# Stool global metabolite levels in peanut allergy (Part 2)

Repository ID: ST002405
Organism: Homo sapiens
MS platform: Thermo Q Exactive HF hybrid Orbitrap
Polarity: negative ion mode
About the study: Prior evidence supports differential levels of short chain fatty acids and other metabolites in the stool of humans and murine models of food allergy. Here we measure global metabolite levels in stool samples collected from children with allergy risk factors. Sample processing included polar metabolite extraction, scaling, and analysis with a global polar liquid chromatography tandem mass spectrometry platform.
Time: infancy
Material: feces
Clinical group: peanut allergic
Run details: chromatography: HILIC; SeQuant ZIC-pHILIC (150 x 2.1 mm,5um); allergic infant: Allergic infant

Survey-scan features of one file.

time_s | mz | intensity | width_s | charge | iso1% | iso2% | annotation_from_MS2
464 | 155.0092 | 1.2e6 | 9 | - | - | - |
464 | 111.0191 | 3.4e5 | 19 | - | - | - |
465 | 139.0505 | 1.3e6 | 13 | - | - | - |
465 | 266.0894 | 5.8e5 | 22 | - | - | - |
469 | 245.0775 | 5.6e5 | 17 | - | - | - |
469 | 128.0074 | 4.5e5 | 12 | - | - | - |
474 | 300.3482 | 1.2e6 | 12 | - | - | - |
474 | 163.5551 | 9.7e5 | 12 | - | - | - |
474 | 202.0714 | 8.1e5 | 14 | - | - | - |
474 | 133.0498 | 5.0e5 | 27 | - | - | - |
474 | 162.9848 | 5.0e5 | 14 | - | - | - |
474 | 163.0370 | 3.5e5 | 26 | - | - | - |
476 | 163.0220 | 8.0e6 | 21 | - | - | - |
476 | 369.0856 | 2.6e6 | 24 | 1 | 12 | - |
476 | 185.0425 | 7.7e5 | 25 | - | - | - |
477 | 335.1156 | 1.5e7 | 26 | 1 | 10 | - |
477 | 334.1189 | 2.5e6 | 26 | - | - | - |
477 | 162.5682 | 1.1e6 | 14 | - | - | - |
477 | 300.3508 | 8.8e5 | 21 | - | - | - |
477 | 166.0680 | 5.5e5 | 21 | - | - | - |
477 | 163.5154 | 3.3e5 | 24 | - | - | - |
479 | 163.0605 | 1.0e9 | 23 | 1 | 7 | 1 |
479 | 145.0498 | 3.1e6 | 24 | 1 | 3 | - |
479 | 327.0253 | 6.3e5 | 19 | - | - | - |
479 | 137.1035 | 5.1e5 | 13 | - | - | - |
479 | 162.6074 | 3.6e5 | 17 | - | - | - |
481 | 327.1298 | 8.8e7 | 21 | 1 | 10 | 1 | C12H23O10-
481 | 187.0718 | 1.4e6 | 13 | - | - | - |
481 | 164.0254 | 7.7e5 | 18 | - | - | - |
481 | 163.1350 | 6.4e5 | 19 | - | - | - |
481 | 126.0184 | 3.5e5 | 10 | - | - | - |
483 | 163.0980 | 1.1e7 | 18 | 1 | 7 | 1 |
483 | 349.1114 | 1.8e6 | 21 | - | - | - | C12H22NaO10-
483 | 327.2365 | 6.9e5 | 21 | - | - | - |
483 | 130.1130 | 4.0e5 | 25 | - | - | - |
484 | 144.0295 | 1.7e6 | 17 | - | - | - |
484 | 308.0985 | 1.1e6 | 14 | 1 | 17 | - |
484 | 193.0711 | 7.4e5 | 19 | - | - | - |
484 | 163.1361 | 6.0e5 | 17 | - | - | - |
484 | 247.0432 | 5.6e5 | 29 | - | - | - |
